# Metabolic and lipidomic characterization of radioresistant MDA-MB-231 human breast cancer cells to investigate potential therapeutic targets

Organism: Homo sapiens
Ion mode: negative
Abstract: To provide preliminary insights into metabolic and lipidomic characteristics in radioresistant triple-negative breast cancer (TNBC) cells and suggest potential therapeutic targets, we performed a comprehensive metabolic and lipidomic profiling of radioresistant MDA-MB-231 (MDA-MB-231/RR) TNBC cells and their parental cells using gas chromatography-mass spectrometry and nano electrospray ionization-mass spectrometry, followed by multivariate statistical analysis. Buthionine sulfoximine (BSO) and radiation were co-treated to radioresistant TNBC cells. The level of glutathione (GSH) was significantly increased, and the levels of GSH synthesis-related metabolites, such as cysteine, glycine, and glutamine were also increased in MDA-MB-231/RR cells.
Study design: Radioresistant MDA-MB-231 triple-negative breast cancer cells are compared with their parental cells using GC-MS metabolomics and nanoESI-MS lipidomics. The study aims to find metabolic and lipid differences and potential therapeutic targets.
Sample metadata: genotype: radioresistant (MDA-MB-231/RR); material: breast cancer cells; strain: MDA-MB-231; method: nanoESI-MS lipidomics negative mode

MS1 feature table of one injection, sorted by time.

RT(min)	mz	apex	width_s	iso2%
0.71	1046.1	1.8e3	1	-
0.71	523.2	1.8e3	1	-
0.71	658.4	1.7e3	3	-
0.71	1044.7	1.7e3	1	-
0.71	884.4	1.7e3	1	-
0.71	559.6	3.8e3	5	-
0.71	579.9	3.6e3	5	-
0.71	746.7	3.1e3	4	-
0.71	719.8	2.9e3	2	-
0.71	1038.7	2.7e3	4	-
0.71	638.3	2.7e3	5	-
0.71	1031.0	2.6e3	3	-
0.71	832.6	2.4e3	5	-
0.71	581.7	2.3e3	2	-
0.71	820.6	2.3e3	1	-
0.71	626.5	2.3e3	4	-
0.71	865.4	2.2e3	1	-
0.71	621.8	2.1e3	2	-
0.71	693.6	2.0e3	2	-
0.71	811.8	1.9e3	1	-
0.71	841.8	1.9e3	1	-
0.71	636.2	1.8e3	1	-
0.71	840.3	1.8e3	1	-
0.71	605.3	1.7e3	2	-
0.71	1074.4	1.6e3	1	-
0.71	621.4	1.5e3	2	-
0.71	750.6	3.7e3	5	-
0.71	749.7	3.6e3	6	-
0.71	626.3	3.2e3	6	-
0.71	1067.2	3.0e3	4	-
0.71	1059.3	2.9e3	3	-
0.71	556.3	2.5e3	3	-
0.71	533.4	2.3e3	3	-
0.71	525.2	1.9e3	2	-
0.71	1043.2	1.9e3	4	-
0.71	868.5	1.8e3	1	-
0.71	732.1	1.7e3	2	-
0.71	620.5	1.6e3	1	-
0.71	573.4	1.2e3	1	-
0.71	777.5	2.8e3	3	-
0.71	1064.6	2.6e3	6	-
0.71	1058.5	2.4e3	2	-
0.71	820.3	2.2e3	1	-
0.71	1029.2	2.0e3	2	-
0.71	771.8	1.9e3	1	-
0.71	1072.7	1.8e3	1	-
0.71	772.4	1.7e3	2	-
0.71	1033.1	1.6e3	1	-
0.71	507.2	1.6e3	3	-
0.71	774.5	3.7e3	5	-
0.71	1065.4	3.4e3	3	-
0.71	762.6	3.2e3	3	-
0.71	744.6	3.0e3	4	-
0.71	721.7	3.0e3	2	-
0.71	818.9	2.8e3	2	-
0.71	1063.1	2.2e3	3	-
0.71	644.0	2.1e3	7	-
0.71	1088.9	2.0e3	7	-
0.71	812.8	1.9e3	1	-
0.71	1057.4	1.7e3	2	-
0.71	1043.2	1.7e3	2	-
0.71	574.9	1.6e3	2	-
0.72	614.5	3.3e3	2	-
0.72	510.9	3.2e3	2	-
0.72	618.1	3.1e3	2	-
0.72	598.9	3.0e3	2	-
0.72	575.4	3.0e3	5	-
0.72	534.1	2.6e3	2	-
0.72	557.7	2.5e3	2	-
0.72	861.7	2.4e3	2	-
0.72	639.4	2.4e3	2	-
0.72	484.0	2.1e3	2	-
0.72	1037.2	2.1e3	1	-
0.72	717.6	1.8e3	2	-
0.72	1078.1	1.7e3	3	-
0.72	768.5	1.7e3	2	-
0.72	659.2	1.6e3	2	-
0.72	1074.8	1.5e3	2	-
0.72	883.6	3.9e3	4	-
0.72	838.6	3.8e3	2	-
0.72	784.9	3.7e3	2	-
0.72	820.6	3.6e3	1	-
0.72	591.6	3.6e3	3	-
0.72	539.6	3.5e3	1	-
0.72	566.7	3.4e3	1	-
0.72	600.4	2.8e3	2	-
0.72	1062.6	2.7e3	2	-
0.72	552.4	2.7e3	1	-
0.72	1039.1	2.4e3	1	-
0.72	512.3	2.3e3	2	-
0.72	817.6	2.1e3	1	-
0.72	1071.9	2.1e3	2	-
0.72	1035.7	2.0e3	1	-
0.72	555.1	2.0e3	3	-
0.72	719.3	2.0e3	2	-
0.72	986.6	1.9e3	1	-
0.72	573.0	1.9e3	1	-
0.72	793.6	1.8e3	3	-
0.72	1086.0	1.8e3	3	-
0.72	872.6	1.5e3	2	-
0.72	1012.8	1.5e3	1	-
0.72	653.3	1.4e3	2	-
0.72	577.5	3.7e3	2	-
0.72	615.5	3.5e3	2	-
0.72	633.3	3.4e3	2	-
0.72	599.8	3.3e3	2	-
0.72	579.4	3.1e3	1	-
0.72	637.0	3.1e3	1	-
0.72	629.3	2.8e3	2	-
0.72	640.5	2.7e3	6	-
0.72	634.4	2.6e3	3	-
0.72	1041.7	2.5e3	2	-
0.72	804.7	2.5e3	3	-
0.72	1069.1	2.3e3	2	-
0.72	844.6	2.2e3	2	-
0.72	635.2	2.2e3	2	-
0.72	1037.7	2.2e3	3	-
0.72	1088.4	2.2e3	3	-
0.72	716.7	2.0e3	1	-
0.72	1028.7	2.0e3	3	-
0.72	484.3	1.7e3	3	-
0.72	1056.0	1.5e3	1	-
0.72	1008.4	1.4e3	2	-
0.72	755.8	1.4e3	1	-
0.72	810.5	3.8e3	6	-
0.72	776.7	3.6e3	4	-
0.72	558.1	3.4e3	3	-
0.72	580.7	3.4e3	5	-
0.72	1068.7	3.0e3	8	-
0.72	631.4	3.0e3	4	-
0.72	549.4	2.9e3	2	-
0.72	778.6	2.7e3	3	-
0.72	764.7	2.5e3	1	-
0.72	642.3	2.4e3	4	-
0.72	1030.7	2.4e3	2	-
0.72	816.6	2.4e3	1	-
0.72	1069.7	2.3e3	6	-
0.72	618.3	2.2e3	2	-
0.72	837.4	2.2e3	3	-
0.72	627.3	2.1e3	2	-
0.72	1086.7	2.0e3	2	-
0.72	655.5	2.0e3	1	-
0.72	840.5	2.0e3	2	-
0.72	816.7	1.9e3	2	-
0.72	767.5	1.8e3	1	-
0.72	1073.7	1.7e3	2	-
0.72	656.2	1.7e3	2	-
0.72	721.8	1.7e3	1	-
0.72	1046.7	1.6e3	1	-
0.72	523.3	1.5e3	2	-
0.72	524.1	1.5e3	4	-
0.72	875.0	1.5e3	1	-
0.72	1057.8	1.5e3	1	-
0.72	571.0	1.5e3	1	-
0.73	819.5	3.5e3	2	-
0.73	641.4	3.2e3	2	-
0.73	628.6	2.5e3	1	-
0.73	619.2	2.5e3	1	-
0.73	871.4	2.4e3	3	-
0.73	1014.7	2.1e3	5	-
0.73	1089.9	2.0e3	1	-
0.73	638.4	2.0e3	2	-
0.73	658.1	1.9e3	2	-
0.73	1044.2	1.9e3	2	-
0.73	622.8	1.8e3	1	-
0.73	846.4	1.8e3	2	-
0.73	1033.8	1.8e3	2	-
0.73	782.1	1.8e3	1	-
0.73	829.1	1.5e3	2	-
0.73	775.6	3.8e3	3	-
0.73	591.3	3.8e3	9	-
0.73	591.3	3.3e3	2	-
0.73	834.1	3.3e3	1	-
0.73	606.2	3.2e3	4	-
0.73	1040.9	3.0e3	5	-
0.73	560.3	3.0e3	3	-
0.73	745.6	2.8e3	6	-
0.73	1069.2	2.8e3	1	-
0.73	1042.7	2.7e3	4	-
0.73	831.2	2.7e3	3	-
0.73	633.4	2.6e3	2	-
0.73	884.7	2.5e3	2	-
0.73	599.4	2.3e3	1	-
0.73	570.2	2.2e3	5	-
0.73	1060.8	2.2e3	4	-
0.73	1038.8	2.1e3	2	-
0.73	1038.3	2.0e3	2	-
0.73	644.4	2.0e3	2	-
0.73	1063.9	1.9e3	1	-
0.73	628.4	1.8e3	3	-
0.73	548.4	1.6e3	2	-
0.73	811.9	1.4e3	1	-
0.73	874.5	1.4e3	2	-
0.75	795.4	2.4e2	1	-
0.75	797.4	2.0e2	1	-
0.75	824.8	1.7e2	2	-
0.75	826.3	1.4e2	2	-
0.75	956.0	1.3e2	2	-
0.75	724.0	1.1e2	8	-
0.75	468.0	9.5e1	1	-
0.75	468.4	9.1e1	6	-
0.75	799.0	8.7e1	1	-
0.75	464.7	8.7e1	1	-
0.75	467.3	7.9e1	1	-
0.75	842.7	1.5e2	8	-
0.75	466.8	9.9e1	2	-
0.75	954.8	7.5e1	1	-
0.75	1019.9	6.9e1	2	-
0.75	788.6	2.8e2	8	-
0.75	824.3	2.3e2	6	-
0.75	836.3	2.2e2	7	-
0.75	761.4	1.9e2	6	-
0.75	740.1	1.8e2	6	-
0.75	869.4	1.6e2	8	-
0.75	753.5	1.6e2	6	-
0.75	752.6	1.5e2	7	-
0.75	769.3	1.5e2	6	-
0.75	978.7	1.5e2	6	-
0.75	826.9	1.5e2	7	-
0.75	469.0	1.4e2	6	-
0.75	932.2	1.1e2	7	-
0.75	919.9	1.1e2	7	-
0.75	573.4	9.2e1	6	-
0.75	848.5	6.6e1	6	-
0.78	842.2	1.6e2	8	-
0.78	723.1	1.5e2	7	-
0.78	796.0	1.3e2	8	-
0.78	801.1	1.2e2	7	-
0.78	640.2	9.9e1	7	-
0.78	800.1	9.2e1	8	-
0.78	674.5	8.8e1	7	-
0.78	465.1	7.4e1	6	-
0.85	802.0	1.1e2	6	-
0.85	745.0	1.0e2	6	-
0.85	432.1	9.4e1	7	-
0.86	835.7	2.2e2	7	-
0.86	749.1	2.0e2	7	-
0.86	826.1	2.0e2	7	-
0.86	741.1	2.0e2	7	-
0.86	819.5	1.8e2	1	-
0.86	797.4	1.7e2	6	-
0.86	868.6	1.7e2	6	-
0.86	820.7	1.7e2	7	-
0.86	462.9	1.7e2	6	-
0.86	693.2	1.6e2	7	-
0.86	807.3	1.5e2	7	-
0.86	793.1	1.3e2	6	-
0.86	822.7	1.3e2	8	-
0.86	817.3	1.3e2	7	-
0.86	609.5	1.3e2	6	-
0.86	852.3	1.3e2	6	-
0.86	840.1	1.3e2	6	-
0.86	770.5	1.2e2	6	-
0.86	1107.1	1.2e2	8	-
0.86	791.9	1.1e2	7	-
0.86	815.0	1.1e2	8	-
0.86	868.1	1.1e2	6	-
0.86	953.4	1.1e2	7	-
0.86	708.9	1.1e2	7	-
0.86	809.1	1.1e2	8	-
0.86	676.9	1.1e2	8	-
0.86	405.5	1.1e2	8	-
0.86	841.6	1.0e2	6	-
0.86	691.4	1.0e2	8	-
0.86	400.7	1.0e2	7	-
0.86	784.7	1.0e2	6	-
0.86	762.8	9.9e1	8	-
0.86	671.3	9.8e1	6	-
0.86	773.4	9.7e1	6	-
0.86	777.2	9.7e1	6	-
0.86	850.9	9.6e1	6	-
0.86	763.6	9.6e1	7	-
0.86	788.3	9.4e1	1	-
0.86	859.7	9.4e1	7	-
0.86	838.3	9.3e1	1	-
0.86	795.3	9.1e1	6	-
0.86	912.8	9.1e1	7	-
0.86	723.8	9.0e1	6	-
0.86	799.2	8.5e1	8	-
0.86	408.9	8.5e1	8	-
0.86	748.0	8.5e1	6	-
0.86	467.8	8.3e1	6	-
0.86	775.0	7.9e1	6	-
0.86	749.7	7.9e1	6	-
0.86	771.1	7.7e1	6	-
0.86	630.3	7.3e1	6	-
0.86	463.4	7.0e1	6	-
0.86	462.4	6.9e1	6	-
0.86	629.8	6.9e1	6	-
0.86	866.2	6.8e1	6	-
0.86	752.1	6.6e1	6	-
0.86	719.9	6.5e1	6	-
0.86	1079.2	6.5e1	7	-
0.87	794.5	1.3e2	2	-
0.87	796.4	1.3e2	2	-
0.87	1070.0	1.1e2	2	-
0.88	672.3	6.8e1	7	-
0.88	562.2	6.4e1	1	-
0.88	567.0	9.9e1	1	-
0.89	822.3	1.1e2	1	-
0.89	536.3	8.1e1	1	-
0.89	404.5	9.1e1	1	-
0.89	462.7	6.7e1	1	-
0.90	565.3	1.3e2	1	-
0.90	567.8	1.1e2	1	-
0.90	467.0	9.0e1	1	-
0.90	464.6	8.0e1	1	-
0.90	538.4	7.9e1	1	-
0.90	588.8	7.6e1	1	-
0.91	468.1	7.9e1	0	-
0.91	564.4	7.8e1	1	-
0.91	537.1	7.1e1	1	-
0.91	466.4	7.3e1	1	-
0.91	586.5	6.5e1	1	-
0.91	464.1	6.4e1	1	-
0.91	590.3	6.4e1	1	-
0.92	403.3	1.4e2	1	-
0.92	541.7	1.1e2	0	-
0.92	462.7	1.0e2	1	-
0.92	509.7	9.9e1	1	-
0.92	535.9	8.9e1	1	-
0.92	540.1	1.1e2	1	-
0.92	510.3	1.1e2	1	-
0.92	564.1	6.7e1	1	-
0.92	539.2	6.3e1	1	-
0.93	536.4	1.1e2	1	-
0.93	403.8	1.1e2	2	-
0.93	564.5	6.6e1	1	-
0.93	405.6	6.4e1	1	-
0.93	408.7	6.2e1	0	-
0.93	406.6	7.7e1	0	-
0.93	510.5	6.9e1	1	-
0.93	403.5	1.5e2	2	-
0.93	407.2	6.3e1	0	-
0.93	405.4	9.7e1	0	-
0.93	562.6	8.4e1	1	-
0.94	473.5	9.3e1	1	-
0.94	412.4	7.3e1	0	-
0.94	415.2	7.3e1	0	-
0.94	448.5	6.9e1	1	-
0.94	410.1	1.1e2	1	-
0.94	536.4	1.1e2	1	-
0.94	404.7	1.0e2	1	-
0.94	565.9	8.6e1	1	-
0.95	534.3	1.3e2	1	-
0.95	405.9	9.8e1	1	-
0.95	584.7	7.0e1	1	-
0.95	538.2	1.0e2	1	-
0.95	564.9	7.0e1	1	-
0.96	405.5	7.4e1	1	-
0.96	537.7	6.5e1	1	-
0.96	541.4	7.4e1	1	-
0.96	403.8	1.8e2	1	-
0.96	404.5	8.5e1	1	-
0.96	404.2	9.8e1	1	-
0.96	537.2	6.9e1	1	-
0.97	536.6	8.6e1	1	-
0.97	407.4	8.4e1	1	-
0.97	405.4	6.2e1	1	-
0.97	536.4	1.2e2	0	-
0.97	405.8	6.5e1	1	-
0.97	415.6	6.3e1	1	-
0.98	499.1	7.7e1	1	-
0.98	567.6	6.3e1	1	-
0.98	404.7	1.0e2	1	-
0.98	488.7	7.7e1	0	-
0.98	407.5	6.5e1	1	-
0.98	564.4	1.0e2	1	-
0.98	426.6	8.8e1	1	-
0.98	405.7	8.6e1	1	-
0.99	478.1	8.0e1	0	-
0.99	461.1	8.7e1	1	-
0.99	404.2	6.7e1	1	-
0.99	479.0	1.1e2	1	-
1.00	405.8	8.8e1	1	-
1.00	404.7	9.1e1	0	-
1.00	522.3	8.5e1	1	-
1.00	403.8	8.3e1	1	-
1.00	468.7	7.0e1	1	-
1.01	564.7	8.3e1	1	-
1.01	446.3	8.2e1	0	-
1.01	536.7	6.8e1	1	-
1.01	589.6	6.5e1	1	-
1.01	405.1	8.9e1	1	-
1.01	464.7	7.2e1	1	-
1.01	466.8	6.3e1	0	-
1.01	563.1	1.2e2	2	-
1.02	445.4	7.4e1	1	-
1.02	452.3	6.7e1	1	-
1.02	537.6	6.4e1	1	-
1.02	565.9	1.3e2	1	-
1.02	538.3	9.1e1	1	-
1.02	404.4	7.0e1	0	-
1.02	453.0	6.2e1	1	-
1.03	464.6	1.4e2	1	-
1.03	408.9	6.6e1	0	-
1.03	464.3	8.0e1	1	-
1.03	466.8	7.5e1	0	-
1.03	537.2	9.7e1	1	-
1.03	477.6	7.9e1	1	-
